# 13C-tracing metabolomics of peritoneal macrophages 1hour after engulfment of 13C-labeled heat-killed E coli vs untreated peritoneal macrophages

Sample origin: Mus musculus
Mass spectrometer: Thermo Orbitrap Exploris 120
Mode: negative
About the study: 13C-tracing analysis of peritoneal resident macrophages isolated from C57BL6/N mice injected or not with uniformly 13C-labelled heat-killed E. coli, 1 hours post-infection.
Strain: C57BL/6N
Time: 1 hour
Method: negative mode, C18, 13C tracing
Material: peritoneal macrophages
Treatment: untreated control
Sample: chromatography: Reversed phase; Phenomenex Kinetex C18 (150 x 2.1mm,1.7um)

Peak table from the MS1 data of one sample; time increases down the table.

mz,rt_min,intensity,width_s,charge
519.281,1.96,1.6e5,2,-
355.249,1.96,1.2e5,2,-
158.061,1.97,4.7e5,2,-
457.244,1.97,4.4e5,13,-
529.304,1.97,3.5e5,2,-
459.260,1.97,3.4e5,14,-
427.234,1.97,3.2e5,12,-
275.187,1.97,2.5e5,2,-
295.086,1.97,2.3e5,11,-
404.201,1.97,2.1e5,14,-
231.160,1.97,2.1e5,4,-
261.985,1.97,1.4e5,10,-
214.156,1.97,1.4e5,2,-
243.087,1.97,1.3e5,3,-
389.292,1.97,2.9e5,2,-
461.276,1.97,2.2e5,13,-
877.371,1.98,9.2e5,1,1
257.176,1.98,8.9e5,4,-
415.234,1.98,6.7e5,8,1
747.473,1.98,4.7e5,2,1
599.321,1.98,4.0e5,2,-
367.231,1.98,3.9e5,2,-
723.382,1.98,3.5e5,2,1
489.271,1.98,2.5e5,12,-
481.313,1.98,1.6e5,3,-
421.203,1.98,6.2e5,2,-
84.800,1.98,3.7e5,2,-
236.105,1.98,3.5e5,2,-
284.223,1.98,3.4e5,2,-
383.208,1.98,2.9e5,15,-
701.389,1.98,2.7e5,1,-
441.213,1.98,2.7e5,5,-
357.265,1.98,2.4e5,2,-
331.213,1.98,2.2e5,11,-
545.297,1.98,2.0e5,3,-
363.166,1.98,1.4e5,3,-
453.213,1.98,1.3e5,3,-
366.222,1.99,8.8e5,2,-
270.208,1.99,4.9e5,2,-
313.202,1.99,4.5e5,3,-
580.362,1.99,4.4e5,2,1
411.242,1.99,3.1e5,1,-
403.270,1.99,2.7e5,2,-
557.297,1.99,2.6e5,4,-
183.103,1.99,2.3e5,6,-
317.125,1.99,1.1e5,2,-
401.218,1.99,6.6e5,12,-
208.062,1.99,4.0e5,2,-
166.051,2.00,2.9e5,2,-
363.202,2.00,2.3e5,5,-
447.260,2.00,2.1e5,6,-
360.175,2.00,1.8e5,2,-
425.218,2.00,1.7e5,8,-
405.249,2.00,1.2e5,3,-
281.249,2.00,1.2e5,5,-
497.239,2.00,1.1e5,2,-
269.176,2.00,6.8e5,6,1
297.047,2.00,3.8e5,2,-
381.247,2.00,3.3e5,2,-
291.160,2.00,3.3e5,2,-
585.341,2.00,2.4e5,1,-
517.302,2.00,1.8e5,5,-
345.192,2.01,8.6e5,4,1
747.566,2.01,8.4e5,17,-
329.197,2.01,8.3e5,4,-
405.213,2.01,7.9e5,2,1
387.287,2.01,6.7e5,2,-
321.211,2.01,6.3e5,2,-
903.464,2.01,5.6e5,1,2
443.229,2.01,4.3e5,6,-
391.197,2.01,4.1e5,3,-
357.123,2.01,4.0e5,10,-
387.239,2.01,4.0e5,6,-
963.408,2.01,2.8e5,1,-
911.461,2.01,2.7e5,2,2
455.229,2.01,2.7e5,14,-
557.461,2.01,2.3e5,2,-
499.255,2.01,2.2e5,13,-
343.249,2.01,2.1e5,8,-
469.244,2.01,2.0e5,13,-
395.208,2.01,1.8e5,2,-
404.276,2.01,1.7e5,2,-
433.244,2.01,1.6e5,7,-
323.186,2.01,1.5e5,4,-
453.250,2.01,1.4e5,4,-
215.051,2.01,3.2e5,2,-
351.220,2.01,2.7e5,2,-
317.197,2.01,2.1e5,7,-
515.286,2.01,1.9e5,9,-
629.354,2.01,1.9e5,3,-
483.260,2.01,1.8e5,6,-
147.959,2.01,1.5e5,6,-
239.092,2.01,1.4e5,7,-
543.318,2.01,1.4e5,5,-
587.344,2.01,1.1e5,2,-
211.127,2.01,5.6e5,8,-
403.234,2.01,4.5e5,13,-
373.223,2.01,3.4e5,6,-
217.181,2.01,2.6e5,2,-
608.320,2.01,2.5e5,2,-
359.244,2.01,2.2e5,13,-
295.155,2.01,2.1e5,2,-
402.222,2.01,1.8e5,9,-
73.029,2.01,1.5e5,3,-
301.202,2.02,4.4e5,3,-
571.313,2.02,3.0e5,2,-
355.213,2.02,2.7e5,13,-
395.263,2.02,2.0e5,1,-
375.239,2.02,3.7e5,3,-
155.108,2.02,3.3e5,6,-
513.309,2.02,2.8e5,2,-
421.263,2.02,2.7e5,11,-
361.223,2.02,2.7e5,4,-
473.275,2.02,2.5e5,3,-
273.171,2.02,2.4e5,3,-
557.335,2.02,2.0e5,2,-
431.265,2.02,1.9e5,11,-
343.140,2.02,1.5e5,2,-
764.556,2.02,1.3e5,1,-
171.066,2.02,1.2e5,5,-
285.171,2.03,5.5e5,12,-
315.218,2.03,3.5e5,4,-
237.150,2.03,3.3e5,2,-
153.092,2.03,1.3e5,2,-
489.278,2.03,8.1e5,2,-
327.218,2.03,5.2e5,8,-
748.569,2.03,4.1e5,8,-
281.176,2.03,3.7e5,2,-
389.237,2.03,2.0e5,11,-
397.260,2.03,1.6e5,4,-
373.259,2.03,1.3e5,1,-
299.177,2.03,1.1e5,1,-
473.403,2.04,6.3e5,2,1
327.254,2.04,4.0e5,2,-
347.208,2.04,2.9e5,2,-
513.271,2.04,1.7e5,9,-
439.272,2.04,1.5e5,2,-
224.028,2.04,6.1e5,2,-
437.267,2.04,2.4e5,3,-
449.312,2.04,1.8e5,2,-
173.082,2.04,1.5e5,6,-
100.934,2.04,1.4e5,1,-
444.142,2.04,1.2e5,2,-
271.192,2.05,8.6e5,4,1
763.587,2.05,3.4e5,14,-
501.271,2.05,2.9e5,13,-
413.255,2.05,2.7e5,9,-
946.514,2.05,1.7e5,3,-
251.165,2.05,1.6e5,2,-
93.001,2.05,1.3e5,2,-
419.265,2.05,1.1e5,3,-
201.150,2.05,1.1e5,1,-
585.328,2.05,8.0e5,2,1
503.286,2.05,1.9e5,9,-
343.231,2.05,1.4e5,8,-
790.560,2.05,5.6e5,21,-
369.228,2.05,2.3e5,11,-
830.592,2.05,2.2e5,18,-
445.281,2.05,1.8e5,10,-
839.563,2.05,1.5e5,3,-
543.281,2.05,1.3e5,2,-
191.071,2.06,8.3e5,2,-
305.176,2.06,5.7e5,2,-
357.228,2.06,4.8e5,8,-
391.234,2.06,1.3e5,2,-
405.250,2.06,1.2e5,2,-
163.076,2.06,3.5e5,2,-
443.265,2.06,3.1e5,4,-
427.270,2.06,2.0e5,9,-
501.307,2.06,1.8e5,7,-
511.291,2.06,1.5e5,4,-
411.275,2.06,1.4e5,2,-
225.113,2.06,1.1e5,2,-
473.218,2.07,8.2e5,2,-
229.145,2.07,6.7e5,2,-
395.244,2.07,6.0e5,2,-
945.510,2.07,3.7e5,3,2
385.223,2.07,3.4e5,8,-
191.108,2.07,3.3e5,2,-
223.134,2.07,2.9e5,2,-
459.203,2.07,2.3e5,1,-
867.595,2.07,2.0e5,13,-
383.175,2.07,8.0e5,13,-
419.152,2.07,7.5e5,16,-
443.142,2.07,6.3e5,15,-
958.518,2.07,5.7e5,4,2
213.077,2.07,2.3e5,9,-
840.575,2.07,2.3e5,14,1
375.308,2.07,2.2e5,11,-
353.234,2.07,2.0e5,4,-
471.296,2.07,1.9e5,9,-
371.226,2.07,1.5e5,10,-
746.513,2.07,1.4e5,2,-
379.198,2.07,1.4e5,2,-
443.196,2.08,5.5e5,15,-
371.138,2.08,5.3e5,10,-
287.187,2.08,4.6e5,2,-
804.576,2.08,4.3e5,22,1
435.278,2.08,3.3e5,12,-
399.239,2.08,3.3e5,9,-
